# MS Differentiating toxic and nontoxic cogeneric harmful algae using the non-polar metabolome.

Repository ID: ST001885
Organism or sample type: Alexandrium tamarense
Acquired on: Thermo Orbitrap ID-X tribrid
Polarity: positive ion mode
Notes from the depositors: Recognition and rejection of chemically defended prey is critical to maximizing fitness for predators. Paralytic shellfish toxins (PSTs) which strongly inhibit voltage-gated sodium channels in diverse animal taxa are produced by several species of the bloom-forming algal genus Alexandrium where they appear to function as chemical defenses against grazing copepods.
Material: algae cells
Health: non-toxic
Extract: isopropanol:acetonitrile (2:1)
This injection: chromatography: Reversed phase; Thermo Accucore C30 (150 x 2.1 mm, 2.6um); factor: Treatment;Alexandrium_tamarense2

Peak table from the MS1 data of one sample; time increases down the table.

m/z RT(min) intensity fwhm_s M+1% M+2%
800.604 5.46 8.7e5 12 - -
936.693 5.46 7.1e5 6 93 -
339.289 5.47 5.8e6 5 19 -
649.519 5.47 3.8e6 4 56 12
1351.078 5.47 2.3e6 4 81 36
719.630 5.47 1.2e6 5 - -
852.671 5.47 7.8e5 6 62 -
939.548 5.47 7.0e5 6 87 -
1356.034 5.48 4.1e6 4 91 51
706.489 5.48 1.0e6 3 - -
711.567 5.49 1.3e6 6 - -
728.563 5.49 8.0e5 4 - -
886.677 5.49 3.9e6 4 49 18
173.448 5.49 1.1e6 10 - -
1483.085 5.49 9.9e5 4 58 35
644.562 5.49 9.4e5 5 62 -
720.633 5.49 7.2e5 4 - -
914.708 5.49 7.0e5 7 60 -
1012.724 5.50 5.1e6 4 73 28
970.771 5.50 9.2e5 5 53 -
593.456 5.51 4.8e6 5 46 9
705.486 5.51 1.4e6 6 - -
814.632 5.51 7.5e5 7 68 -
732.578 5.51 7.0e5 4 - -
1082.802 5.52 2.4e6 4 75 34
1096.818 5.52 1.6e6 4 70 29
956.755 5.52 1.2e6 5 85 -
1040.755 5.52 1.2e6 5 76 28
1482.081 5.52 9.3e5 4 - -
792.575 5.53 2.4e6 5 67 20
910.677 5.53 1.4e6 5 66 -
478.389 5.54 1.3e6 8 36 -
589.502 5.54 1.3e6 17 - -
638.514 5.54 1.0e6 5 - -
980.755 5.55 6.5e5 6 70 -
658.577 5.56 1.2e6 5 46 -
616.530 5.57 3.0e6 6 45 10
436.342 5.57 1.5e6 7 - -
733.609 5.58 2.0e6 5 51 11
1010.658 5.58 1.3e6 4 80 23
840.573 5.58 8.3e5 5 49 -
945.535 5.58 8.2e5 4 68 -
891.527 5.60 1.5e6 6 74 16
523.472 5.61 2.1e6 4 35 7
1098.985 5.61 1.7e6 4 82 38
558.509 5.61 4.5e6 4 32 7
635.522 5.62 6.4e5 4 56 -
1129.956 5.65 5.2e6 4 71 31
1125.000 5.65 1.1e6 4 102 37
285.242 5.65 6.7e5 7 - -
900.694 5.65 6.3e5 5 72 -
1816.388 5.66 1.2e6 3 106 64
1497.171 5.66 1.1e6 4 87 44
1049.004 5.66 1.0e6 5 - -
824.662 5.66 6.6e5 6 53 -
549.488 5.67 3.5e6 6 45 -
638.572 5.67 9.5e5 4 41 -
339.289 5.67 8.3e5 5 - -
952.703 5.67 6.8e5 15 - -
588.499 5.68 3.1e6 17 - -
315.232 5.68 2.4e6 15 30 -
1151.016 5.68 2.3e6 3 98 32
1326.866 5.68 7.1e5 6 92 39
173.448 5.69 8.1e5 8 - -
605.454 5.69 7.0e5 5 42 -
832.607 5.70 1.9e6 6 50 19
1048.000 5.70 1.6e6 5 - -
871.787 5.70 1.0e6 7 53 -
834.625 5.70 8.1e5 5 40 -
682.562 5.70 8.0e5 3 34 -
617.514 5.70 7.9e5 4 46 -
778.598 5.70 7.4e5 5 53 -
673.588 5.70 6.5e5 6 37 -
1069.982 5.70 6.2e5 5 78 55
507.525 5.71 3.4e6 4 30 -
715.527 5.71 3.1e6 4 53 11
1205.987 5.71 1.6e6 4 89 42
962.011 5.71 1.5e6 5 74 20
639.496 5.72 3.6e6 4 41 8
526.567 5.72 1.2e6 8 43 -
738.604 5.72 1.2e6 4 66 20
693.614 5.72 1.1e6 5 50 -
582.630 5.72 5.3e6 6 39 8
643.530 5.72 1.7e6 4 46 -
688.588 5.72 1.6e6 6 61 10
1232.003 5.72 1.3e6 4 87 39
758.593 5.72 1.2e6 4 55 -
594.630 5.72 1.1e6 4 49 -
1282.018 5.72 8.4e5 5 80 40
497.456 5.72 8.3e5 11 - -
608.645 5.72 7.1e5 3 47 -
938.708 5.72 6.7e5 7 83 -
1072.818 5.73 2.1e6 4 86 37
1016.755 5.73 1.8e6 4 86 23
1420.049 5.73 1.3e6 4 94 39
849.517 5.73 1.2e6 4 68 23
755.591 5.73 1.2e6 4 52 -
564.499 5.73 9.2e5 8 49 -
1848.241 5.73 6.5e5 3 60 35
1058.802 5.74 3.7e6 4 72 36
734.613 5.74 1.3e6 9 25 -
828.672 5.74 7.3e5 4 73 -
778.667 5.74 7.3e5 4 51 -
658.577 5.75 1.5e6 5 41 -
907.522 5.76 5.7e6 5 66 22
592.530 5.76 1.1e6 9 - -
912.693 5.76 1.0e6 5 63 12
982.771 5.76 8.1e5 5 67 18
784.609 5.76 6.5e5 4 63 -
942.549 5.77 3.6e6 5 39 8
938.541 5.77 3.6e6 5 - -
707.593 5.77 1.3e6 5 54 14
1878.089 5.77 9.5e5 4 153 109
1040.669 5.78 4.8e6 5 82 28
961.530 5.78 2.0e6 4 72 19
766.577 5.78 1.9e6 6 56 21
893.543 5.78 1.3e6 5 77 27
978.718 5.78 6.8e5 12 72 24
686.572 5.79 5.7e6 4 46 11
691.527 5.79 8.4e5 4 46 -
1038.739 5.80 5.5e6 5 80 27
1066.770 5.80 3.3e6 4 73 27
733.609 5.80 2.5e6 9 - -
762.603 5.80 1.2e6 5 59 17
1122.833 5.81 3.7e6 4 80 33
1043.695 5.81 9.5e5 5 91 29
566.551 5.81 8.4e5 6 42 -
812.619 5.83 1.6e6 6 65 -
291.232 5.83 1.4e6 10 23 -
806.591 5.83 1.1e6 4 34 21
1276.044 5.83 1.0e6 3 96 41
627.535 5.83 1.0e6 9 - -
621.507 5.83 7.5e5 6 - -
634.577 5.83 6.9e5 9 40 -
616.551 5.84 1.7e6 4 36 10
758.222 5.85 5.2e6 5 55 35
624.593 5.85 1.1e6 6 37 12
540.499 5.86 3.2e6 5 43 6
614.514 5.86 2.9e6 6 47 12
1242.023 5.86 1.3e6 4 91 36
610.577 5.87 2.8e6 6 45 -
545.454 5.87 2.0e6 5 39 -
575.503 5.87 1.8e6 4 43 9
295.263 5.87 1.4e6 4 22 -
638.572 5.87 1.2e6 4 36 8
507.525 5.87 9.1e5 5 - -
341.248 5.87 8.1e5 9 32 -
984.606 5.87 7.5e5 4 75 22
1208.003 5.88 2.4e6 4 85 42
683.484 5.88 6.7e5 5 41 -
594.582 5.92 6.7e5 6 50 -
636.556 5.94 3.1e6 5 39 10
641.512 5.94 9.5e5 4 39 10
762.603 5.96 2.3e6 5 51 -
436.342 5.96 1.6e6 41 - -
958.771 5.99 3.7e6 5 63 20
888.693 5.99 2.3e6 5 58 18
916.724 5.99 2.0e6 5 65 21
893.648 5.99 8.4e5 5 65 26
972.786 6.00 2.1e6 5 72 23
660.556 6.01 3.9e6 5 43 11
665.512 6.01 8.2e5 6 48 10
854.687 6.03 6.8e5 4 53 16
784.609 6.03 6.2e5 4 50 -
629.551 6.04 4.9e6 9 41 -
1084.839 6.05 6.4e5 4 68 27
996.786 6.06 6.2e5 6 68 -
1008.786 6.07 5.2e6 6 63 23
614.514 6.07 3.1e6 6 48 9
642.546 6.07 2.3e6 11 47 9
982.771 6.07 9.5e5 6 66 21
619.470 6.07 7.2e5 17 45 -
938.708 6.08 4.5e6 7 61 18
1022.802 6.08 3.0e6 6 71 28
966.739 6.08 2.9e6 6 65 23
943.663 6.08 1.2e6 6 70 27
684.593 6.08 9.0e5 12 57 -
912.693 6.09 8.5e5 7 - -
673.588 6.11 1.1e6 6 - -
615.496 6.11 7.1e5 7 43 -
610.541 6.12 2.0e6 7 35 -
716.655 6.12 1.4e6 6 51 13
1244.039 6.12 1.1e6 6 89 -
730.671 6.12 1.0e6 5 54 -
930.740 6.12 6.3e5 5 54 -
351.253 6.13 2.9e6 5 28 -
1275.120 6.13 2.3e6 4 69 37
667.506 6.13 1.1e6 5 46 11
902.708 6.13 1.0e6 4 68 -
1040.755 6.13 7.7e5 4 85 -
1218.023 6.14 1.2e6 6 85 42
584.525 6.14 6.9e5 7 48 -
832.606 6.16 2.8e6 5 49 13
687.603 6.16 6.6e5 5 42 -
820.607 6.18 8.2e5 5 60 -
565.567 6.18 4.2e6 5 37 11
666.687 6.18 3.5e6 4 43 10
610.625 6.18 1.6e6 5 45 14
1054.684 6.18 1.2e6 5 82 23
652.671 6.19 4.2e6 4 42 10
967.579 6.19 3.4e6 5 75 23
736.588 6.19 1.3e6 6 59 15
762.603 6.19 9.7e5 6 58 28
1068.700 6.19 9.7e5 5 72 28
980.755 6.19 8.7e5 6 63 -
952.724 6.19 7.9e5 7 - -
957.679 6.19 6.8e5 6 71 21
636.556 6.20 2.4e6 5 46 11
641.512 6.21 6.4e5 5 49 -
882.551 6.21 6.3e5 4 - -
830.687 6.22 2.3e6 4 52 15
760.609 6.22 1.9e6 4 50 12
594.546 6.22 1.9e6 5 41 9
566.514 6.22 1.6e6 4 40 7
844.703 6.22 1.4e6 5 60 14
571.470 6.22 7.0e5 4 37 -
883.557 6.22 6.4e5 4 64 22
788.640 6.23 1.3e6 5 56 14
549.488 6.23 1.1e6 5 36 -
636.593 6.23 9.0e5 5 40 10
958.771 6.28 1.0e6 4 63 -
1018.771 6.28 7.1e5 4 93 31
888.692 6.28 6.9e5 5 65 15
972.786 6.28 6.8e5 3 51 17
713.590 6.28 6.4e5 2 - -
1060.818 6.29 1.6e6 4 76 20
990.739 6.29 1.5e6 4 59 -
784.666 6.29 1.1e6 6 44 15
1074.833 6.29 9.8e5 4 84 28
947.500 6.29 7.6e5 2 41 -
616.509 6.30 9.5e5 5 46 14
850.656 6.30 7.5e5 19 - -
965.481 6.30 1.4e6 5 66 59
712.588 6.31 4.5e6 5 50 10
830.630 6.31 8.1e5 4 51 -
1030.604 6.32 3.0e6 4 84 38
894.718 6.32 2.4e6 4 69 22
1044.619 6.32 1.6e6 5 80 38
959.493 6.32 1.6e6 4 71 35
942.739 6.32 1.4e6 5 67 14
838.656 6.32 1.4e6 4 59 15
669.546 6.32 1.3e6 4 42 -
341.305 6.32 9.8e5 4 26 -
651.535 6.32 6.3e5 4 - -
810.625 6.33 5.0e6 5 61 20
880.703 6.33 4.6e6 5 50 16
908.755 6.33 4.4e6 4 72 15
838.677 6.33 4.2e6 4 56 17
714.603 6.33 4.2e6 5 49 13
914.708 6.33 3.6e6 4 61 21
984.786 6.33 3.5e6 4 69 24
922.771 6.33 2.5e6 4 65 19
998.802 6.33 2.3e6 4 78 21
866.708 6.33 2.1e6 4 44 16
1360.065 6.33 1.4e6 4 71 36
942.491 6.33 8.8e5 4 - -
792.672 6.33 7.4e5 4 49 -
790.598 6.33 7.1e5 4 60 -
649.517 6.34 1.5e6 4 48 16
900.729 6.35 2.6e6 4 71 22
836.640 6.35 2.3e6 4 55 -
1010.802 6.35 2.1e6 3 53 18
940.724 6.35 1.7e6 4 61 -
1008.786 6.35 1.7e6 4 81 -
920.734 6.35 1.2e6 4 60 19
968.755 6.35 8.9e5 4 53 20
864.671 6.35 8.1e5 5 68 -
660.556 6.36 4.0e6 5 42 11
906.718 6.36 2.1e6 4 60 21
938.708 6.36 2.1e6 4 59 -
1022.802 6.36 1.1e6 6 81 -
1024.818 6.36 1.1e6 4 69 23
966.739 6.36 9.0e5 4 63 -
747.625 6.37 2.1e6 6 48 15
830.687 6.37 9.4e5 5 60 15
964.724 6.38 9.5e5 9 90 -
844.703 6.38 6.5e5 4 53 -
1034.802 6.39 1.0e6 5 62 -
760.609 6.39 8.3e5 5 47 -
672.593 6.40 5.1e6 4 48 12
700.624 6.40 1.6e6 4 - -
1254.866 6.40 1.3e6 4 83 47
1166.787 6.40 9.9e5 4 68 37
820.607 6.40 7.3e5 4 42 -
948.708 6.40 6.9e5 4 67 24
906.661 6.41 2.6e6 4 58 20
883.585 6.41 1.1e6 4 60 24
967.579 6.41 2.8e6 3 67 22
866.630 6.41 1.5e6 4 58 20
677.548 6.41 1.1e6 4 50 -
911.745 6.41 7.9e5 3 66 22
842.687 6.41 7.0e5 7 - -
1092.738 6.42 5.2e6 3 78 23
1070.823 6.42 1.9e6 5 62 27
952.703 6.42 1.5e6 4 62 -
762.709 6.42 1.2e6 3 40 -
788.661 6.42 1.1e6 4 42 -
880.724 6.42 1.1e6 3 58 -
850.656 6.42 1.0e6 5 70 -
802.635 6.42 7.2e5 4 67 -
990.739 6.42 7.0e5 5 86 -
857.627 6.42 6.6e5 6 58 -
1030.750 6.42 6.5e5 19 - -
554.551 6.42 6.4e5 5 39 -
720.662 6.43 1.5e6 4 50 -
857.648 6.43 8.8e5 4 51 -
832.241 6.44 4.6e6 4 60 44
697.586 6.44 2.4e6 3 59 -
852.692 6.44 2.1e6 4 60 14
854.630 6.44 1.4e6 6 61 18
659.483 6.44 6.9e5 3 - -
723.601 6.45 1.3e6 3 52 -
1380.913 6.45 8.5e5 4 93 44
1155.047 6.46 5.0e6 3 77 30
701.619 6.46 4.3e6 3 44 14
904.703 6.46 1.6e6 7 - -
878.708 6.46 1.4e6 4 60 -
1094.753 6.46 1.1e6 3 77 -
872.698 6.46 9.6e5 4 60 -
960.786 6.46 7.8e5 4 89 -
936.729 6.46 7.4e5 4 65 -
946.713 6.46 6.9e5 17 73 -
1028.734 6.46 6.3e5 4 80 -
551.503 6.47 4.6e6 3 46 7
890.708 6.47 3.2e6 3 64 20
852.671 6.47 1.4e6 8 - -
837.643 6.47 8.4e5 4 - -
569.514 6.47 7.2e5 3 38 -
313.274 6.49 2.9e6 4 20 -
1104.063 6.49 2.1e6 3 81 35
595.530 6.49 1.8e6 3 33 -
710.593 6.49 1.4e6 3 51 -
864.693 6.49 1.0e6 9 61 -
642.525 6.49 7.9e5 4 - -
812.619 6.49 7.2e5 4 75 -
1002.833 6.49 6.9e5 3 - -
896.698 6.49 6.8e5 5 61 -
940.724 6.50 4.6e6 4 51 19
542.514 6.50 4.0e6 4 33 8
596.645 6.50 3.3e6 6 47 -
339.289 6.50 2.2e6 4 23 -
640.588 6.50 1.2e6 4 42 -
922.714 6.50 1.1e6 10 63 -
1010.802 6.50 1.0e6 6 71 -
297.279 6.50 9.5e5 3 - -
767.636 6.50 8.2e5 3 - -
1338.081 6.50 7.4e5 4 91 48
721.577 6.50 6.8e5 4 51 -
525.488 6.51 4.5e6 4 41 6
743.559 6.51 4.0e6 4 57 11
610.661 6.51 2.3e6 5 40 -
736.609 6.51 2.1e6 4 53 -
766.635 6.51 9.5e5 3 - -
1024.818 6.51 7.4e5 6 68 -
638.572 6.52 5.7e6 4 45 9
535.556 6.52 1.8e6 4 40 -
1238.050 6.52 1.4e6 3 80 38
794.687 6.52 9.3e5 4 32 -
603.535 6.52 7.9e5 4 - -
626.608 6.52 7.8e5 3 28 -
643.527 6.53 1.4e6 4 57 -
612.592 6.53 1.3e6 6 43 -
769.574 6.53 1.3e6 4 58 -
570.546 6.53 1.1e6 5 46 -
642.603 6.53 1.1e6 4 52 -
730.599 6.53 1.1e6 4 33 -
856.702 6.53 1.0e6 2 74 -
622.661 6.53 8.7e5 4 - -
806.687 6.53 7.8e5 5 - -
653.548 6.53 7.4e5 4 43 -
667.527 6.53 1.2e6 4 66 -
792.614 6.53 1.2e6 4 64 18
688.588 6.53 1.0e6 4 42 -
838.677 6.53 9.8e5 4 77 -
681.582 6.53 9.7e5 6 47 -
790.656 6.53 8.1e5 4 50 82
647.559 6.53 7.7e5 3 42 -
688.609 6.53 6.9e5 6 - -
1006.750 6.53 6.5e5 14 - -
908.755 6.53 6.3e5 4 59 -
895.621 6.54 2.9e6 4 66 17
902.687 6.54 2.1e6 13 78 -
918.698 6.54 1.9e6 4 77 29
678.567 6.54 7.1e5 3 - -
676.624 6.54 6.8e5 4 - -
907.643 6.54 6.3e5 4 32 -
1254.866 6.55 4.2e6 3 70 39
876.672 6.55 3.4e6 11 50 -
881.627 6.55 1.2e6 3 50 -
1004.734 6.55 8.3e5 6 - -
814.620 6.55 7.0e5 4 - -
742.656 6.56 6.7e5 3 54 -
934.771 6.56 6.3e5 6 90 -
840.671 6.56 6.3e5 5 - -
885.600 6.57 3.1e6 4 60 22
1116.771 6.57 2.7e6 3 73 26
964.739 6.57 2.6e6 3 76 -
826.713 6.57 1.8e6 4 69 18
1355.805 6.57 1.6e6 4 74 42
1372.832 6.57 1.5e6 4 69 36
